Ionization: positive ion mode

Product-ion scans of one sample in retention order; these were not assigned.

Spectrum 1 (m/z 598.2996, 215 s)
mzs = np.array([124.998,184.073,595.340,598.298])
intensities = np.array([4,100,9,71])

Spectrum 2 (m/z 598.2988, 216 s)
mzs = np.array([184.072,185.078,187.132,595.339,598.299])
intensities = np.array([100,10,8,9,83])

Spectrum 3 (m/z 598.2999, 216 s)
mzs = np.array([86.095,107.053,166.089,184.072,185.076,187.133,404.190,595.343,596.341,598.295])
intensities = np.array([6,5,5,100,5,5,4,15,10,57])

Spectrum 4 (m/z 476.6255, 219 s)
mzs = np.array([80.052,87.045,89.059,99.045,102.068,111.073,124.080,133.084,135.082,147.093,168.108,177.111,227.130,474.235])
intensities = np.array([28,17,64,17,21,19,81,100,20,17,18,43,24,25])

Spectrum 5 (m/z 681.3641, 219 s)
mzs = np.array([137.107,155.104,189.109,207.139,227.131,349.152,351.214,352.215,352.244,380.150,457.198,457.748,679.360,681.368])
intensities = np.array([2,2,2,2,2,3,20,2,2,2,2,2,5,100])

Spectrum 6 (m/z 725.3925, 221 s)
mzs = np.array([181.080,245.132,271.160,325.156,365.193,367.193,376.128,393.222,427.198,537.291,543.294,544.271,723.382,725.392])
intensities = np.array([2,2,2,2,2,2,2,2,2,3,2,2,3,100])

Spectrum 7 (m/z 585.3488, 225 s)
mzs = np.array([125.095,184.071,197.118,215.127,216.131,303.174,347.208,558.015,567.327,568.333,582.301,582.369,583.314,583.372])
intensities = np.array([12,100,12,93,13,15,18,13,18,12,54,17,34,20])

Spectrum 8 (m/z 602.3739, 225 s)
mzs = np.array([89.060,125.102,135.077,187.121,215.127,244.130,259.156,265.147,435.272,567.341,585.346,599.312,600.330,602.378])
intensities = np.array([14,16,13,13,100,12,11,19,12,15,12,14,15,83])

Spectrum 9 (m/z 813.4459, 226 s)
mzs = np.array([215.127,296.076,391.213,415.221,425.202,427.190,443.157,467.253,792.472,809.479,810.463,810.500,811.402,813.444])
intensities = np.array([2,1,2,1,1,1,1,1,1,2,1,2,2,100])

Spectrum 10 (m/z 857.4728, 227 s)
mzs = np.array([133.084,215.124,216.125,413.228,447.199,453.240,463.221,468.256,474.257,853.422,853.525,854.477,855.451,857.471])
intensities = np.array([1,3,2,1,1,1,1,1,1,1,2,1,2,100])

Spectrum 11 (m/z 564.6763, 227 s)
mzs = np.array([89.059,102.068,124.079,133.084,155.099,168.110,177.111,199.127,210.113,221.140,335.182,347.148,562.292,562.799])
intensities = np.array([47,24,36,90,51,21,100,51,22,34,20,19,51,44])

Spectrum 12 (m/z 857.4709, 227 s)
mzs = np.array([89.059,133.084,215.121,251.066,435.246,451.271,463.240,465.232,489.246,853.515,854.502,855.427,855.456,857.470])
intensities = np.array([1,1,1,1,1,1,1,1,1,3,1,1,2,100])

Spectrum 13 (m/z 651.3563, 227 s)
mzs = np.array([149.095,184.074,215.123,227.126,305.148,364.210,405.223,413.216,429.189,553.160,648.314,649.331,649.373,651.356])
intensities = np.array([2,7,2,2,2,2,2,2,2,2,2,7,4,100])

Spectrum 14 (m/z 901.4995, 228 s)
mzs = np.array([215.129,223.059,247.143,249.113,375.202,451.255,475.264,493.275,513.208,735.799,897.531,898.455,898.483,901.498])
intensities = np.array([4,2,1,2,1,1,1,1,1,1,3,1,1,100])

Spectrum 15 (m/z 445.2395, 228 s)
mzs = np.array([86.094,107.099,140.090,151.039,160.155,247.092,256.165,258.139,291.162,329.171,389.195,409.260,443.256,445.240])
intensities = np.array([4,4,6,4,5,5,5,6,6,5,5,6,10,100])

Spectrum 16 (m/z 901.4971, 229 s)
mzs = np.array([89.060,368.218,429.173,435.236,467.260,713.388,737.091,880.509,897.536,898.465,898.539,898.597,899.505,901.499])
intensities = np.array([1,1,1,1,1,1,1,1,4,1,2,1,1,100])

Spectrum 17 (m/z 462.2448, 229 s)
mzs = np.array([89.059,133.063,133.088,177.116,189.111,215.129,231.123,442.245,442.750,453.267,459.256,459.735,460.259,462.244])
intensities = np.array([9,6,9,6,8,24,7,13,7,7,66,28,26,100])

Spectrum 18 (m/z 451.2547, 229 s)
mzs = np.array([89.061,123.081,133.086,155.099,199.126,215.127,335.183,375.217,393.220,431.272,433.256,442.248,442.750,449.250])
intensities = np.array([12,8,9,8,12,16,13,8,8,8,26,36,22,100])

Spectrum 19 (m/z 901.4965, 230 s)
mzs = np.array([209.079,215.127,216.128,283.130,389.197,455.219,477.230,491.258,713.405,897.473,897.551,898.485,898.543,901.500])
intensities = np.array([1,3,2,1,1,1,1,1,1,3,4,1,2,100])

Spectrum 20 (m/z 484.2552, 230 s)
mzs = np.array([89.060,123.078,125.094,145.016,177.113,183.099,197.097,215.132,398.728,464.261,481.241,481.752,482.259,484.256])
intensities = np.array([8,6,12,8,6,6,7,10,7,21,26,16,12,100])

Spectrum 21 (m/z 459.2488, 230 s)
mzs = np.array([89.058,121.075,125.100,133.084,135.080,171.100,215.128,216.131,245.141,249.181,403.236,457.231,457.263,459.254])
intensities = np.array([5,10,6,11,4,6,18,10,4,4,4,4,4,100])

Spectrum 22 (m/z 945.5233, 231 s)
mzs = np.array([215.127,283.083,341.124,395.165,523.295,535.174,549.316,611.234,758.427,924.559,941.521,941.572,942.567,945.521])
intensities = np.array([1,1,1,1,1,1,1,1,1,1,2,4,2,100])

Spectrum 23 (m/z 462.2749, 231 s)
mzs = np.array([89.060,121.073,125.092,133.085,145.084,177.111,199.129,207.136,215.126,391.229,445.244,459.248,460.236,460.257])
intensities = np.array([41,20,20,59,19,18,23,15,100,19,23,54,30,31])

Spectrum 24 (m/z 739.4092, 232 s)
mzs = np.array([183.059,209.042,211.137,215.071,233.128,363.214,379.175,413.179,421.213,735.383,736.324,736.419,737.381,739.411])
intensities = np.array([4,4,3,3,3,3,4,4,4,3,4,6,9,100])

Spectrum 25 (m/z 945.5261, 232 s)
mzs = np.array([89.063,181.050,195.139,216.130,251.118,277.145,321.133,435.269,461.223,480.124,511.199,941.559,942.578,945.521])
intensities = np.array([2,2,2,3,2,3,2,3,2,2,2,7,3,100])

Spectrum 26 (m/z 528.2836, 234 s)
mzs = np.array([89.058,133.084,195.118,197.119,215.128,229.144,432.240,508.282,508.784,525.276,525.775,526.276,526.323,528.284])
intensities = np.array([10,7,7,7,21,10,7,11,10,41,26,10,6,100])

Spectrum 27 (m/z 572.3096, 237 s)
mzs = np.array([89.061,143.110,215.128,229.144,333.120,552.307,552.810,553.325,561.821,569.301,569.806,570.305,570.804,572.307])
intensities = np.array([4,5,17,4,3,7,8,3,3,16,10,7,3,100])

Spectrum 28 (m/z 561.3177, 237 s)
mzs = np.array([89.063,133.084,177.114,189.121,215.128,216.130,301.167,349.181,457.168,486.268,552.311,552.816,558.284,559.334])
intensities = np.array([21,29,15,12,100,40,11,10,12,14,61,46,30,11])

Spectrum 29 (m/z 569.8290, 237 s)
mzs = np.array([89.060,125.094,133.084,177.115,215.127,221.137,233.067,476.290,552.318,552.814,567.247,567.310,567.386,568.322])
intensities = np.array([16,22,23,29,100,19,17,18,42,38,16,65,31,16])

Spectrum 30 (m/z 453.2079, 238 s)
mzs = np.array([209.122,251.123,291.158,309.167,335.181,433.252,450.251,451.267,453.210])
intensities = np.array([5,9,7,20,4,8,10,100,82])

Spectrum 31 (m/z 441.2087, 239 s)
mzs = np.array([93.070,95.051,121.062,159.083,173.071,199.132,343.215,405.247,423.247,425.185,438.294,439.193,439.237,441.210])
intensities = np.array([3,4,3,4,3,3,3,3,4,3,4,4,7,100])

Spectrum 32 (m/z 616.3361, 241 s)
mzs = np.array([133.085,215.125,245.935,247.932,289.942,329.958,455.988,540.007,558.020,596.339,613.323,613.837,614.352,616.337])
intensities = np.array([12,33,14,12,10,10,13,23,10,14,10,16,10,100])

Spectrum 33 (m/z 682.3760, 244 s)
mzs = np.array([133.082,137.040,177.113,209.128,215.126,253.143,351.211,353.226,354.226,369.195,679.384,679.877,680.378,682.373])
intensities = np.array([13,12,18,12,20,13,21,54,15,12,92,19,48,100])

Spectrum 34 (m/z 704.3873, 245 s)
mzs = np.array([133.097,167.108,199.106,215.127,227.127,351.231,401.204,561.297,701.375,701.885,701.907,702.334,702.389,704.391])
intensities = np.array([19,18,17,20,19,18,17,23,33,51,55,19,22,100])

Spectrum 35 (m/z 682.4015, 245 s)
mzs = np.array([89.059,99.051,121.074,133.085,214.101,215.126,309.160,353.157,353.185,353.223,554.671,679.384,679.896,680.390])
intensities = np.array([12,12,16,18,12,30,12,11,11,16,12,100,13,35])

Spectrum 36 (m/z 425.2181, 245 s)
mzs = np.array([109.064,121.099,123.084,125.096,189.129,215.140,235.142,241.125,277.211,283.119,309.160,423.197,423.242,425.219])
intensities = np.array([18,12,9,18,13,15,15,10,10,15,10,12,43,100])

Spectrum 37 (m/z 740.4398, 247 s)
mzs = np.array([124.997,133.063,184.074,185.075,277.241,379.229,393.243,409.221,421.261,615.844,730.885,737.404,737.453,738.388])
intensities = np.array([12,8,100,15,9,9,9,13,10,9,8,20,16,13])

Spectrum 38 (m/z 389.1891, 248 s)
mzs = np.array([99.038,110.071,127.084,139.116,151.110,163.074,173.116,175.076,185.047,190.088,326.190,371.225,379.692,387.186])
intensities = np.array([48,37,41,49,38,37,46,63,36,44,37,79,40,100])

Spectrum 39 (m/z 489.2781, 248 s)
mzs = np.array([173.099,199.132,227.128,228.133,245.133,265.141,283.154,335.183,453.250,453.297,471.261,487.167,487.239,489.278])
intensities = np.array([33,75,100,32,52,63,30,61,27,24,78,30,43,48])

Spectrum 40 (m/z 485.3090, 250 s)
mzs = np.array([93.073,121.095,123.039,209.120,243.116,265.138,293.172,311.128,467.223,467.248,469.235,483.225,483.263,485.309])
intensities = np.array([3,3,4,4,3,3,3,3,3,3,3,7,19,100])

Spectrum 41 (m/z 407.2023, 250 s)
mzs = np.array([91.048,99.047,172.122,181.127,222.079,233.110,251.125,375.271,387.198,387.258,389.265,405.181,405.225,407.205])
intensities = np.array([12,13,13,12,11,14,13,12,11,12,13,21,61,100])

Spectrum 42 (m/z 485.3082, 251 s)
mzs = np.array([109.069,123.039,167.101,173.074,183.096,227.126,353.168,447.249,451.266,467.293,469.151,471.197,483.258,485.307])
intensities = np.array([2,3,2,2,2,3,2,2,2,2,5,3,18,100])

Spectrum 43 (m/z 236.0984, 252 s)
mzs = np.array([79.054,97.099,101.062,125.092,165.022,169.074,171.031,171.104,205.099,209.050,227.056,227.091,229.061,236.098])
intensities = np.array([9,43,14,16,11,11,18,11,9,18,35,9,14,100])

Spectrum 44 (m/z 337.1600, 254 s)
mzs = np.array([82.072,127.077,135.115,149.053,163.109,179.102,192.097,207.117,211.086,248.114,265.066,279.136,335.186,337.162])
intensities = np.array([12,9,17,16,20,12,9,11,14,11,10,12,100,48])

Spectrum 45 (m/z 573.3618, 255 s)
mzs = np.array([121.094,125.096,139.075,143.107,199.100,283.141,415.227,429.215,557.323,569.797,570.789,571.208,571.314,573.360])
intensities = np.array([2,2,2,3,2,2,2,2,2,2,2,2,12,100])

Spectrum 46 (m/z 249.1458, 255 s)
mzs = np.array([85.067,137.130,149.009,163.076,169.024,171.066,191.841,201.110,205.048,225.003,231.136,232.119,249.145])
intensities = np.array([6,4,5,4,5,5,5,6,4,5,6,8,100])

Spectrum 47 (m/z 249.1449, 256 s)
mzs = np.array([98.974,121.065,126.987,167.141,171.108,175.086,179.081,185.078,198.086,199.029,215.136,230.140,236.133,249.143])
intensities = np.array([7,6,5,5,6,5,8,6,6,6,8,7,9,100])

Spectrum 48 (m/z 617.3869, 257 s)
mzs = np.array([245.933,246.919,267.941,269.934,287.948,289.942,331.953,393.968,475.992,477.988,540.003,558.020,615.343,617.388])
intensities = np.array([4,3,3,5,4,3,3,4,4,7,12,5,4,100])

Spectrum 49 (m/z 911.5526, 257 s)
mzs = np.array([167.071,213.047,406.226,413.211,419.244,482.243,483.273,495.243,513.196,545.326,908.617,909.466,909.523,911.555])
intensities = np.array([4,5,4,4,4,4,6,4,4,4,4,6,9,100])

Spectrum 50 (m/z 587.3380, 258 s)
mzs = np.array([125.092,223.091,227.126,245.139,453.226,469.244,551.320,571.340,573.330,584.289,584.346,585.281,585.320,587.339])
intensities = np.array([16,17,17,14,13,15,25,17,17,26,14,21,50,100])

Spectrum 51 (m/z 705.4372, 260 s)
mzs = np.array([99.045,133.062,351.213,379.209,385.117,453.214,503.304,567.287,688.356,703.311,703.387,703.442,703.902,705.442])
intensities = np.array([4,4,4,5,3,4,4,3,4,4,12,5,5,100])

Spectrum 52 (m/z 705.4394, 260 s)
mzs = np.array([215.124,274.147,283.183,333.168,375.198,395.216,416.276,419.281,547.302,702.370,703.342,703.388,703.419,705.440])
intensities = np.array([2,2,2,2,2,2,2,2,3,3,6,8,6,100])

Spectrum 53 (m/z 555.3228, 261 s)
mzs = np.array([97.066,137.093,155.109,184.074,189.114,199.136,253.136,349.199,493.285,552.317,552.818,553.288,553.326,555.317])
intensities = np.array([13,12,13,53,13,13,13,16,13,42,30,24,29,100])

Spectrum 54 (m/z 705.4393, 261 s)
mzs = np.array([109.061,247.134,249.153,359.219,367.246,381.183,386.190,688.413,701.356,702.398,703.289,703.380,703.435,705.440])
intensities = np.array([3,5,3,3,4,5,4,4,4,4,3,8,6,100])

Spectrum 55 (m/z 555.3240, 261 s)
mzs = np.array([125.096,184.071,199.133,215.124,217.119,279.151,281.171,401.221,519.342,552.318,552.821,553.320,553.819,555.326])
intensities = np.array([10,42,10,13,11,11,11,9,10,56,23,30,9,100])

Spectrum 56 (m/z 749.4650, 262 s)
mzs = np.array([125.094,165.092,241.088,273.189,335.184,347.142,349.198,359.221,377.236,421.255,507.272,578.344,747.389,749.465])
intensities = np.array([2,2,2,3,3,3,3,2,3,3,5,3,8,100])

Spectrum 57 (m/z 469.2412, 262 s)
mzs = np.array([99.042,107.084,123.083,133.087,165.085,171.101,199.132,251.164,265.114,356.687,466.243,466.276,467.260,469.242])
intensities = np.array([12,8,8,9,14,8,15,7,8,8,12,12,24,100])

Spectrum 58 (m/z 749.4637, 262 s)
mzs = np.array([195.106,337.186,343.182,352.213,419.222,420.244,469.244,477.241,543.274,708.402,747.365,747.410,747.459,749.466])
intensities = np.array([3,3,3,3,5,3,3,4,3,3,5,13,4,100])

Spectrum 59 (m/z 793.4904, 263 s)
mzs = np.array([117.073,184.073,331.166,345.675,369.194,387.186,409.219,483.225,494.243,756.405,789.374,790.371,791.418,793.491])
intensities = np.array([4,15,5,4,4,4,4,4,4,4,4,6,12,100])

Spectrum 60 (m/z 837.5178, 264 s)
mzs = np.array([167.066,197.119,385.184,391.209,436.269,459.190,493.263,507.261,518.489,533.311,834.426,835.425,835.462,837.517])
intensities = np.array([11,6,7,6,7,6,7,7,7,7,9,7,10,100])

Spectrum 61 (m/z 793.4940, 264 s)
mzs = np.array([121.067,153.088,184.072,265.136,366.125,439.225,481.238,497.183,665.299,779.412,790.444,791.401,791.462,793.494])
intensities = np.array([7,7,8,7,7,6,6,7,8,7,7,12,13,100])

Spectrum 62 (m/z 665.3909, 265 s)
mzs = np.array([89.055,149.063,161.097,179.079,207.137,219.131,337.240,339.259,351.174,647.339,662.379,662.862,663.382,665.386])
intensities = np.array([20,12,13,12,13,13,37,12,18,13,48,19,70,100])

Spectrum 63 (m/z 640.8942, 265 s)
mzs = np.array([133.086,163.108,199.132,321.242,339.245,469.190,524.647,564.330,605.345,637.348,637.397,638.372,639.331,639.377])
intensities = np.array([39,43,57,51,35,31,29,28,28,37,64,30,100,57])

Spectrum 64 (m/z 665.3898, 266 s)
mzs = np.array([133.085,199.092,199.129,239.157,249.160,321.243,323.180,339.247,377.130,636.882,662.391,662.877,663.381,665.388])
intensities = np.array([11,7,12,12,8,14,7,7,7,7,23,16,43,100])

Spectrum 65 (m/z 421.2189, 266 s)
mzs = np.array([89.058,111.079,161.130,169.087,176.072,199.136,211.095,233.113,234.118,261.145,349.163,401.252,419.242,421.221])
intensities = np.array([4,4,4,4,5,5,10,18,5,5,4,4,44,100])

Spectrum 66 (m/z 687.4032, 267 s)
mzs = np.array([125.095,127.041,167.105,190.145,249.146,339.269,388.213,443.240,684.388,684.902,685.344,685.398,685.431,687.402])
intensities = np.array([7,7,7,9,10,7,7,8,31,32,15,18,14,100])

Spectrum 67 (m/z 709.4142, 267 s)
mzs = np.array([133.090,139.076,177.122,277.092,309.171,423.229,591.993,680.428,705.449,706.394,706.461,707.356,707.413,709.419])
intensities = np.array([14,12,11,14,11,11,12,11,16,24,13,29,25,100])

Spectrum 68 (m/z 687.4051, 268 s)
mzs = np.array([89.060,207.052,207.107,237.070,239.157,293.114,588.347,649.393,684.383,684.916,685.342,685.393,685.879,687.399])
intensities = np.array([12,13,15,14,18,16,12,16,19,29,12,14,12,100])

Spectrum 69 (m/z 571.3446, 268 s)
mzs = np.array([133.082,143.104,213.121,215.127,227.132,415.233,471.242,554.345,557.291,568.275,568.315,569.254,569.316,571.345])
intensities = np.array([8,8,11,10,12,11,9,9,9,9,10,31,27,100])

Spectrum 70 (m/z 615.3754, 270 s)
mzs = np.array([133.088,167.105,171.104,177.108,187.120,215.130,227.126,227.922,415.237,429.261,581.292,612.321,613.320,615.375])
intensities = np.array([9,7,9,8,7,7,10,10,9,7,9,15,60,100])

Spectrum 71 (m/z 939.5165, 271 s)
mzs = np.array([211.065,215.126,216.136,241.068,403.221,436.167,439.233,541.290,935.467,935.569,937.009,937.510,937.566,939.513])
intensities = np.array([5,7,4,4,4,4,5,4,5,5,4,7,5,100])

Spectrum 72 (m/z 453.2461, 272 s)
mzs = np.array([123.043,157.116,167.102,178.129,191.135,209.118,215.144,227.128,295.245,351.216,402.273,451.179,451.269,453.246])
intensities = np.array([5,6,10,9,5,8,5,7,5,5,5,5,41,100])

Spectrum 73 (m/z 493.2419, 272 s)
mzs = np.array([91.056,125.097,137.100,171.081,209.157,249.110,250.113,309.206,361.177,490.254,490.287,491.258,491.296,493.240])
intensities = np.array([6,6,6,6,7,20,6,7,7,7,8,31,24,100])

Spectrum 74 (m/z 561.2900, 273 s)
mzs = np.array([125.095,199.100,213.111,223.135,227.127,333.203,369.189,373.186,387.200,401.213,504.299,525.273,543.276,559.317])
intensities = np.array([17,27,49,20,29,17,19,18,51,19,19,20,32,100])

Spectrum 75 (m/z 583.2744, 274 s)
mzs = np.array([89.057,123.043,181.120,207.106,255.161,345.180,517.770,549.342,563.323,565.299,580.345,581.298,581.334,583.272])
intensities = np.array([8,9,8,8,8,9,9,8,9,10,26,31,33,100])

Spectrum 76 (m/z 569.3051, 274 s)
mzs = np.array([99.040,171.103,197.118,199.130,215.130,267.151,517.302,549.313,566.300,566.375,566.815,567.292,567.322,569.301])
intensities = np.array([12,13,11,12,39,10,12,16,40,26,16,46,54,100])

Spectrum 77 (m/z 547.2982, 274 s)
mzs = np.array([123.037,145.098,177.112,197.105,215.127,279.147,335.183,349.199,527.339,544.289,544.321,545.294,545.348,547.292])
intensities = np.array([13,16,13,13,66,14,14,13,17,21,27,48,31,100])

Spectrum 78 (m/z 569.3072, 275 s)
mzs = np.array([125.096,133.082,177.113,215.126,216.132,227.127,259.155,347.210,566.302,566.354,566.377,566.798,567.311,569.303])
intensities = np.array([19,13,12,61,17,14,13,19,28,14,13,18,57,100])

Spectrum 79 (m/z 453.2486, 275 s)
mzs = np.array([97.096,107.083,131.086,193.154,221.113,227.132,293.177,337.161,355.167,381.162,450.218,451.231,451.266,453.247])
intensities = np.array([4,4,4,5,4,7,4,4,4,4,5,10,36,100])

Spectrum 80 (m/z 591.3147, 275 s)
mzs = np.array([83.050,125.094,215.129,216.131,227.123,261.149,391.219,479.285,570.335,573.351,588.316,588.809,589.321,591.317])
intensities = np.array([6,6,32,6,6,7,6,6,6,7,16,16,22,100])

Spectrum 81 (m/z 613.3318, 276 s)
mzs = np.array([121.076,125.095,133.085,157.086,177.114,215.128,216.133,227.126,508.281,610.322,610.838,611.326,611.382,613.331])
intensities = np.array([7,7,6,8,7,31,10,7,8,27,18,25,8,100])

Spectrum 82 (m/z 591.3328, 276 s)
mzs = np.array([171.100,171.135,197.117,215.128,216.128,227.125,259.156,279.155,553.341,573.331,588.311,588.812,588.853,589.312])
intensities = np.array([18,13,12,100,23,12,14,10,11,24,24,22,10,49])

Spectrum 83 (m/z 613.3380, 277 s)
mzs = np.array([89.060,93.068,133.085,189.115,197.118,215.128,245.140,259.123,259.154,423.203,610.327,610.826,611.341,613.335])
intensities = np.array([14,13,26,14,16,72,13,17,12,17,39,15,48,100])

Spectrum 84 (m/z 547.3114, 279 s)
mzs = np.array([171.101,189.111,215.128,227.127,245.140,341.196,359.206,369.227,387.203,387.238,529.296,531.309,545.303,545.336])
intensities = np.array([47,29,34,92,53,72,64,59,29,42,100,36,54,56])

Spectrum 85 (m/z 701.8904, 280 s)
mzs = np.array([131.067,177.111,215.128,227.124,347.205,449.253,483.274,698.353,698.902,699.373,699.396,699.918,700.361,701.885])
intensities = np.array([19,13,100,17,18,13,13,22,19,32,30,23,26,87])

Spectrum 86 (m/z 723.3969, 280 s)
mzs = np.array([184.074,199.123,215.128,253.145,289.150,712.395,719.390,719.908,720.387,720.443,720.904,721.386,721.431,723.391])
intensities = np.array([11,7,42,8,7,10,10,8,21,11,22,13,18,100])

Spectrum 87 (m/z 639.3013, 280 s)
mzs = np.array([89.057,125.102,181.117,215.126,307.188,335.218,449.210,452.194,619.376,636.338,636.371,637.315,637.368,639.301])
intensities = np.array([17,11,11,15,11,14,11,14,12,30,28,23,37,100])

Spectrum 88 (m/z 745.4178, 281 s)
mzs = np.array([207.135,215.126,245.083,273.169,421.217,433.256,435.230,455.186,702.354,741.442,742.393,742.921,743.430,745.416])
intensities = np.array([23,54,17,20,17,25,23,19,18,20,40,28,44,100])

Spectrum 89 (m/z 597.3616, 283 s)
mzs = np.array([123.083,125.093,135.115,167.104,189.105,197.078,353.232,393.216,423.198,449.221,577.330,594.335,595.339,597.356])
intensities = np.array([12,11,12,11,12,16,12,12,35,12,11,27,73,100])

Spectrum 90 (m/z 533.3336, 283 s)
mzs = np.array([125.095,184.073,217.142,227.127,245.138,355.208,369.228,373.221,387.239,497.305,515.325,518.325,531.293,531.318])
intensities = np.array([60,72,44,42,44,41,31,96,100,44,61,44,72,73])

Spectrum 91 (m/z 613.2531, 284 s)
mzs = np.array([123.080,167.113,199.129,227.058,227.128,233.069,245.071,269.140,581.322,610.295,610.362,611.290,611.343,613.256])
intensities = np.array([18,22,17,32,39,18,41,18,18,35,23,42,100,74])
